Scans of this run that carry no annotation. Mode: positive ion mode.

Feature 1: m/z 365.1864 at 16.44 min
strong (>30%): 174.121 132.081 118.063 106.056
medium (5-30%): 363.217 347.188 309.118 271.089 158.094 145.082 120.077 119.074 107.083 105.067

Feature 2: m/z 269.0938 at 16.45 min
strong (>30%): 269.094
medium (5-30%): 267.117 261.183 223.088 197.070 157.050 144.118 141.065 130.157 128.053 117.055 105.075 98.003 92.055

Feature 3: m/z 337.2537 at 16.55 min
strong (>30%): 335.169 321.163 319.223 294.161 290.119 279.141 157.100 130.115 123.084 111.048 107.101 97.056 96.035 73.103

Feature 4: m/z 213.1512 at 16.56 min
strong (>30%): 115.052
medium (5-30%): 168.122 167.078 165.058 158.044 144.045 141.061 140.048 139.044 138.087 119.028 116.053 107.048 98.011

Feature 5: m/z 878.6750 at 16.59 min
strong (>30%): 863.653 862.642 472.390 471.387 470.382 418.338 417.331 400.330 399.327 382.319 381.315 364.311 356.261 355.263

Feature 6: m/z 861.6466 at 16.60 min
strong (>30%): 454.353 419.335 418.339 417.335 400.328 399.324 382.317 381.316 364.309 363.300 355.264
medium (5-30%): 401.334 383.323 374.272

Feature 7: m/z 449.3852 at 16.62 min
strong (>30%): 225.205 143.117 100.109
medium (5-30%): 226.206 144.120 101.113

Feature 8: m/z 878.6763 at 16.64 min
strong (>30%): 863.648 862.653 472.389 471.382 470.383 418.334 417.334 400.326 382.317 381.313 364.304 363.306 356.266 355.266

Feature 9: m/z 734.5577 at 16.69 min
strong (>30%): 717.530 427.321 426.320 373.272 355.261
medium (5-30%): 718.532 391.280 374.274 356.264 326.266 273.219 255.209
weak (<5%): 719.534 699.515

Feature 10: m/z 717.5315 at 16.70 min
strong (>30%): 373.275 355.265
medium (5-30%): 717.521 699.512 493.349 492.361 391.298 374.282 356.265 309.202 308.191 275.193 273.224 255.207

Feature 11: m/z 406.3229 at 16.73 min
strong (>30%): 406.319
medium (5-30%): 376.274
weak (<5%): 404.258 391.292 390.287 369.238 355.258 334.227 320.206 318.203 259.214 174.133 132.080 130.158

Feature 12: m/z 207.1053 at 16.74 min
strong (>30%): 115.053
medium (5-30%): 151.047 143.062 136.997 132.060 124.013 123.006 117.051 110.076 105.073 103.926 102.042 95.043 94.018

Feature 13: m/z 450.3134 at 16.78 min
strong (>30%): 414.298
medium (5-30%): 416.312 415.303 339.267 321.255
weak (<5%): 432.312 340.271 119.086 107.081 105.070

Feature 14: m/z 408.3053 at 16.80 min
strong (>30%): 408.304 406.320
medium (5-30%): 392.212 391.209 377.201
weak (<5%): 376.239 356.277 355.253 348.103 343.186 336.247 132.084 131.078 106.066

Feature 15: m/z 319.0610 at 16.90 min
strong (>30%): 300.286 289.158 286.126 284.172 260.185 258.146 256.155 140.056 118.068 111.108 107.050 105.071 104.041 103.045

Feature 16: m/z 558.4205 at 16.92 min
strong (>30%): 523.383 371.226
medium (5-30%): 541.396 524.387 383.243 375.205 372.231 353.203 319.055 284.173 264.191
weak (<5%): 556.252 528.305 345.152

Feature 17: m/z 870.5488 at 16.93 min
strong (>30%): 544.345 450.320 436.339 432.285 414.302 371.247 358.184 349.224 347.222 284.197
medium (5-30%): 454.294 418.296 408.296 266.110

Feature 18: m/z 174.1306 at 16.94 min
strong (>30%): 145.086 144.081 132.070 130.152 130.063 119.063 116.105 106.064
medium (5-30%): 117.112 117.051 103.039 101.932 95.015

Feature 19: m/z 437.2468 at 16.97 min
strong (>30%): 437.245
medium (5-30%): 400.322 382.306
weak (<5%): 401.316 384.217 383.297 380.339 355.170 331.216 308.088 269.205 137.027 105.076 98.095

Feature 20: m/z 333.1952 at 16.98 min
strong (>30%): 333.195 132.079 118.064
medium (5-30%): 287.151 286.135 272.124 271.124 174.134 131.076 130.064 119.065 117.057 106.065 91.049

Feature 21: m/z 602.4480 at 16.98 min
strong (>30%): 588.373
medium (5-30%): 602.440 589.374 568.412 567.410 560.378 489.306 475.294 425.309 415.253 376.222 357.278 277.155 136.075

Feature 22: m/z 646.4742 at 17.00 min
strong (>30%): 646.471 612.435 611.430
medium (5-30%): 644.389 630.457 613.435 459.273 431.270 355.261 353.199 333.202 319.059 309.201 282.110

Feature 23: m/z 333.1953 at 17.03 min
strong (>30%): 333.196 118.064
medium (5-30%): 315.186 302.177 287.155 286.143 272.131 160.076 132.080 130.064 119.066 117.055
weak (<5%): 317.161 131.071

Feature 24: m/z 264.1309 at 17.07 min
strong (>30%): 148.062 121.050
medium (5-30%): 264.127 208.069 196.068 164.016 149.063 139.018 133.049 123.066 122.057 107.042 106.038
weak (<5%): 94.036

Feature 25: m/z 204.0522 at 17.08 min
strong (>30%): 120.044
medium (5-30%): 121.044 110.989 92.047
weak (<5%): 142.065 122.057 117.060 115.057 111.986 110.052 105.063 96.038 91.050

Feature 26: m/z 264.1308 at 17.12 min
strong (>30%): 148.062 121.050
medium (5-30%): 264.128 208.069 196.070 164.017 139.018 133.049 123.065 122.055 106.038
weak (<5%): 149.064 119.032 94.037

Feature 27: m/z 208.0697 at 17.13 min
strong (>30%): 148.071 124.071 121.077 121.005 120.049 119.065 110.060 109.071 108.036 104.041 103.051 99.005 97.053 96.038

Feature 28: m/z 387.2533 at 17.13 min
strong (>30%): 369.242 311.199
medium (5-30%): 387.253 370.245 351.230 333.226 312.201
weak (<5%): 371.251 340.194 293.189 119.078 117.070 107.083 105.071

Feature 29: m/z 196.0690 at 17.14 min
strong (>30%): 148.059 139.058 135.037 133.103 113.087 111.983 107.067 106.036 103.095 103.047 100.069 98.063 95.051
medium (5-30%): 110.987

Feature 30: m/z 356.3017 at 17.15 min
strong (>30%): 339.262 321.247 301.210 275.209 121.098 116.051 107.079
medium (5-30%): 338.271 322.261 303.216 135.103 119.083 105.060 91.050

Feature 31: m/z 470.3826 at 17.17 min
strong (>30%): 417.333 399.324 381.313
medium (5-30%): 418.340 401.336 400.329 382.315 363.296 105.069
weak (<5%): 435.333 419.343 383.325 109.104 107.083

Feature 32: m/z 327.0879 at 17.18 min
strong (>30%): 327.086
medium (5-30%): 312.062 275.201
weak (<5%): 325.265 313.063 311.076 293.220 283.069 276.207 269.043 131.049 124.015 107.086 105.066

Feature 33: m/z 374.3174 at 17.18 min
strong (>30%): 356.291 355.263
medium (5-30%): 357.300 356.124 340.265 339.265 337.251 321.261 145.096 121.101 119.090 109.098 107.092 105.065

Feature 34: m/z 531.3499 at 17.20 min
strong (>30%): 346.228 345.230 315.183
medium (5-30%): 531.349 504.333 503.321 489.311 488.301 357.272 330.209 316.188
weak (<5%): 374.267 329.212 278.100

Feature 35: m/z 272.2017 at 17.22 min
strong (>30%): 272.201
medium (5-30%): 130.061 118.063 117.055 115.055 106.066
weak (<5%): 258.129 158.099 143.070 142.064 134.096 120.084 116.055 109.099

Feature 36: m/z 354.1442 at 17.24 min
strong (>30%): 354.150 309.134 308.139 255.081
medium (5-30%): 352.217 338.258 334.236 331.215 320.225 301.202 292.218 275.202 181.079 119.080

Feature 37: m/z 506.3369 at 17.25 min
strong (>30%): 320.211
medium (5-30%): 321.213 290.166 261.139
weak (<5%): 322.208 291.171 267.135

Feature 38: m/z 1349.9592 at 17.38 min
strong (>30%): 900.637 899.633 450.320 432.310 414.299
medium (5-30%): 902.655 901.639 451.322 433.312 416.304 415.302
weak (<5%): 903.669 452.325 434.319

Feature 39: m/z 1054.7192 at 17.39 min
strong (>30%): 589.377 588.375
medium (5-30%): 610.356 605.396 590.381 489.303 476.290 475.291 376.226 362.208
weak (<5%): 606.396 560.377 447.302 390.234

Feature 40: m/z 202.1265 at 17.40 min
strong (>30%): 187.096 186.082 158.100 144.079 143.078 118.065 117.050 116.052 115.055 114.085 104.054 102.088 91.049
medium (5-30%): 105.075

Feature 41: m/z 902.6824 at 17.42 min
strong (>30%): 453.327 452.327 451.326 450.316 433.311 432.308 415.301 414.306 400.076
medium (5-30%): 457.193 456.103 455.297 455.193 340.278

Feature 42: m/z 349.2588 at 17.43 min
strong (>30%): 347.207 333.708 331.197 319.211 316.144 314.149 308.090 286.102 134.093 110.061 107.038 106.060 105.061
medium (5-30%): 97.002

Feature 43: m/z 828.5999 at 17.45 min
strong (>30%): 451.335 450.312 414.300
medium (5-30%): 495.280 494.300 454.340 432.295 415.313 408.297 343.275 325.244 322.279 321.244 301.089

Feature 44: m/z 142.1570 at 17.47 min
strong (>30%): 126.034 113.028 112.020
medium (5-30%): 118.913 99.118 79.877

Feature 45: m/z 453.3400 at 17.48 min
strong (>30%): 415.303
medium (5-30%): 435.323 416.311 414.297 383.295 340.270 325.243 322.256 107.085 105.068
weak (<5%): 381.303 339.269 119.081 91.050

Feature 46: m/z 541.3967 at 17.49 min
strong (>30%): 539.286 281.168
medium (5-30%): 523.315 487.276 479.242 476.275 463.294 449.160 439.128 373.777 371.218 343.138 320.090 294.139

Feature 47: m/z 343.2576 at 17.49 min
strong (>30%): 341.165 330.151 327.180 326.329 326.191 325.049 310.034 302.167 297.166 291.210 111.040 105.070 103.047 100.032

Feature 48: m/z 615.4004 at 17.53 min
strong (>30%): 615.398 515.380
medium (5-30%): 516.385
weak (<5%): 613.368 517.390 482.354 415.254

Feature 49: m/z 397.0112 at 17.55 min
strong (>30%): 395.218 385.770 381.297 378.320 361.279 344.258 343.277 342.236 325.247 319.191 293.111 287.151 130.033 105.076

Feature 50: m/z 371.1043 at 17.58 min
strong (>30%): 371.101 325.097
medium (5-30%): 355.266 354.159 353.102 343.110 326.105 297.093 296.086 283.079 279.095 270.096 269.104 256.093

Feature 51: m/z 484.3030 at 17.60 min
strong (>30%): 361.230 283.170 96.040
medium (5-30%): 482.220 449.333 431.300 413.300 362.210 345.189 340.146 318.200 313.260 287.169 130.064

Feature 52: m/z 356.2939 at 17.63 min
strong (>30%): 356.291 339.267
medium (5-30%): 340.271 322.259 321.253 296.236 295.243 113.036 109.097 107.083 105.072 95.081
weak (<5%): 354.156 338.278

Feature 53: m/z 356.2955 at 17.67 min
strong (>30%): 356.294 339.265
medium (5-30%): 340.258 338.278 322.252 321.255 295.222 119.085 107.090 105.069 91.049
weak (<5%): 116.049 109.100 103.054

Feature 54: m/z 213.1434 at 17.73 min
strong (>30%): 122.081 121.073
medium (5-30%): 213.141 130.063 123.079 115.055 107.060 98.053 95.054 94.065
weak (<5%): 169.077 120.063 97.059 96.073

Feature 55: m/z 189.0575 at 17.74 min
strong (>30%): 105.031
medium (5-30%): 189.054 161.079 146.027 118.065 115.057 106.043 104.970 103.059 102.044 89.037
weak (<5%): 143.058 104.067 95.074

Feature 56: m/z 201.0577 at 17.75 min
strong (>30%): 144.073 141.062 131.048 130.056 121.070 116.100 115.043 113.038 110.989 105.066 103.049 101.038 95.060 91.051

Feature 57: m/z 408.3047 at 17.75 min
strong (>30%): 408.305
medium (5-30%): 390.270 389.270 373.274 372.288 371.257 355.260 354.261
weak (<5%): 406.322 391.283 353.257 337.265 141.116 109.097

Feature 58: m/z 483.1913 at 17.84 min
strong (>30%): 483.192 413.307 302.185
medium (5-30%): 449.336 432.320 431.315 429.303 428.317 414.300 316.200 303.198 287.160 283.173 272.138

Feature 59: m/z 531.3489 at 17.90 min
strong (>30%): 531.346
medium (5-30%): 529.330 529.241 486.274 398.042 363.219 362.111 346.237 345.225 331.215 319.182 315.184 174.124 132.077

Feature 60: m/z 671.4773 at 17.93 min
strong (>30%): 671.472 505.399
medium (5-30%): 506.401 487.391 469.371
weak (<5%): 654.478 653.473 507.406 488.397 470.389 414.280 321.268 114.092 113.107

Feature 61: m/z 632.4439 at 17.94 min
strong (>30%): 632.440
medium (5-30%): 615.432
weak (<5%): 630.403 614.423 597.447 596.419 579.403 506.250 323.189 289.240 271.231 130.062 111.087 109.095

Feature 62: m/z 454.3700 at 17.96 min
strong (>30%): 454.365 380.328
medium (5-30%): 381.330 98.091
weak (<5%): 452.329 421.286 401.242 382.334 364.289 349.214 312.189 121.096 117.068 99.089

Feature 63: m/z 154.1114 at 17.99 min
strong (>30%): 115.053 106.064 93.053
medium (5-30%): 144.079 130.061 118.065 117.059 116.061 107.068 104.049 103.051 94.057 92.044 91.049

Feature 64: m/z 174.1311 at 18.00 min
strong (>30%): 143.069 118.064 93.050
medium (5-30%): 158.092 155.055 146.097 129.061 117.056 106.059 103.071 101.039 94.059 92.928 91.052

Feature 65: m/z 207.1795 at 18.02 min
strong (>30%): 141.050 118.075 107.083 105.063 95.080 91.050
medium (5-30%): 121.097 119.092 117.059 115.054 109.099 106.076 104.062 103.049

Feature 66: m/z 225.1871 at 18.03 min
strong (>30%): 216.213 133.103 111.104 109.101 107.086 105.071 100.112 95.079 91.048
medium (5-30%): 143.118 134.092 129.077 128.053 121.096

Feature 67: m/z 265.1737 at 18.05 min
strong (>30%): 250.068 232.125 201.172 147.112 121.081 119.088 118.061 115.051 113.058 109.096 106.061 105.068 100.073 99.040

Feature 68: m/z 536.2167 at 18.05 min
strong (>30%): 536.215 339.184
medium (5-30%): 534.302 517.399 499.387 485.294 467.279 369.229 355.220 354.208 353.199 340.189 324.163 292.130

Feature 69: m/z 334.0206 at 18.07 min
strong (>30%): 137.022 109.025
medium (5-30%): 332.202 331.227 321.053 317.194 304.201 297.182 279.240 272.202 158.097 117.070 103.050 99.047

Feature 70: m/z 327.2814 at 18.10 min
strong (>30%): 327.280
medium (5-30%): 325.274 308.227 293.216 290.212 280.099 275.191 268.235 105.065 95.081
weak (<5%): 299.116 294.149 292.227 281.168

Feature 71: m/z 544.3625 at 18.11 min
strong (>30%): 388.283 387.277 371.245
medium (5-30%): 542.391 528.345 404.241 372.247 357.245 334.065 304.126 277.097 265.162 174.128 118.062

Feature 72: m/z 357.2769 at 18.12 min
strong (>30%): 357.278
medium (5-30%): 339.263 107.082 105.069
weak (<5%): 321.248 261.183 133.099 121.091 119.080 109.102 108.081 95.077 94.066 91.054

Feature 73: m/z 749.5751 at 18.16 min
strong (>30%): 357.276
medium (5-30%): 731.503 375.285 358.280
weak (<5%): 481.339 376.291 359.273 355.171 339.262 321.252 261.178 109.104 107.084 101.052

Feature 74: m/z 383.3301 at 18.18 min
strong (>30%): 383.332 381.301 366.205 365.281 349.267 331.251 254.197 132.084 105.066
medium (5-30%): 367.274 364.182 303.264 257.115 134.095

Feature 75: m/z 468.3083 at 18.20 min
strong (>30%): 373.273 355.261
medium (5-30%): 454.258 440.260 412.197 374.277 361.229 356.265 347.209 345.186 319.232 143.081 109.102 107.082

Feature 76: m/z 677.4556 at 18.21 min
strong (>30%): 677.450 504.328 372.251 371.246
medium (5-30%): 675.406 624.370 505.343 468.086 373.251 356.224 347.244 288.170 287.147 260.126

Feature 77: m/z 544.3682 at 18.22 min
strong (>30%): 544.366 371.246
medium (5-30%): 528.333 515.330 514.320 387.280 372.248 356.223
weak (<5%): 542.347 529.348 388.271 373.264 357.231 355.213

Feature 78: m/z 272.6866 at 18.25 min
strong (>30%): 269.107 265.176 158.102 157.087 156.087 144.080 143.077 131.076 130.065 117.053 115.056 108.050 106.062
medium (5-30%): 116.048

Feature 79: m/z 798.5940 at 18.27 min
strong (>30%): 409.312 408.310 392.287 391.284 373.275 356.267 355.263
medium (5-30%): 410.320 393.295 375.286 374.278 357.274 338.258 337.251

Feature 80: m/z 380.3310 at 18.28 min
strong (>30%): 380.331
medium (5-30%): 98.093
weak (<5%): 378.310 365.305 364.300 268.133 133.100 126.127 109.098 107.081 105.068 99.096

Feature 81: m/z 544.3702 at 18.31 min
strong (>30%): 544.368
medium (5-30%): 528.334 515.327 514.322 372.249 371.247 356.222
weak (<5%): 542.357 529.341 499.297 357.234 355.217 341.204 315.187

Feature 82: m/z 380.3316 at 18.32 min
strong (>30%): 380.332
medium (5-30%): 98.093
weak (<5%): 378.311 364.302 133.101 126.126 109.099 107.087 105.067 99.097

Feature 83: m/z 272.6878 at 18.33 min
strong (>30%): 265.177 158.094 157.090 143.070 131.078 130.064 117.056 115.052
medium (5-30%): 271.137 258.160 186.125 142.061 118.059 106.062

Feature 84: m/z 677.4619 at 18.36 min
strong (>30%): 677.458 504.336 371.248 347.247
medium (5-30%): 505.346 373.250 372.250 348.252 331.219 174.128 132.076
weak (<5%): 675.375 381.331 349.239

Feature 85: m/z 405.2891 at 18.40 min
strong (>30%): 405.287 347.246
medium (5-30%): 355.262 348.253 276.157 275.151 134.095 105.069
weak (<5%): 389.254 373.268 317.195 121.064 118.063 115.051

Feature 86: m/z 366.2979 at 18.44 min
strong (>30%): 364.281 359.225 356.215 349.203 348.219 331.214 329.209 324.179 283.107 144.078 119.048 118.059 109.052 106.063

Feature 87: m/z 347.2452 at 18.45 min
strong (>30%): 345.202 331.212 98.979
medium (5-30%): 341.193 332.219 318.690 318.193 315.164 301.158 274.114 265.134 132.073 130.065 106.069

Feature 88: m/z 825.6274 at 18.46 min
strong (>30%): 425.305 424.304
medium (5-30%): 708.472 426.302 311.212
weak (<5%): 709.465 596.363 490.171 427.250 419.229 401.245 388.308 312.214

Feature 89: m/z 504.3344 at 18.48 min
strong (>30%): 502.293 486.258 469.339 468.250 453.314 447.255 443.338 364.140 347.266 335.114 331.218 130.063 111.058 110.061

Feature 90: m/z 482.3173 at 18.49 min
strong (>30%): 480.278 449.353 399.211 347.247 309.188 283.179 174.134 132.082
medium (5-30%): 464.295 393.171 375.268 107.086 105.063 82.932

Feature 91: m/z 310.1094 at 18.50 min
strong (>30%): 310.112 266.128
medium (5-30%): 277.139 167.052 149.026 140.045 132.079 131.072 121.027 118.067 107.084
weak (<5%): 130.069 122.994 96.001

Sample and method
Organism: Bacteria (unidentified marine isolate)
Acquired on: micrOTOF-Q II
Extract: ethyl acetate
Insecticidal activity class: C
Material: bacterial culture extract
Setting: cnidarian-associated
Method: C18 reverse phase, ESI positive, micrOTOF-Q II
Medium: A1 liquid medium
Title: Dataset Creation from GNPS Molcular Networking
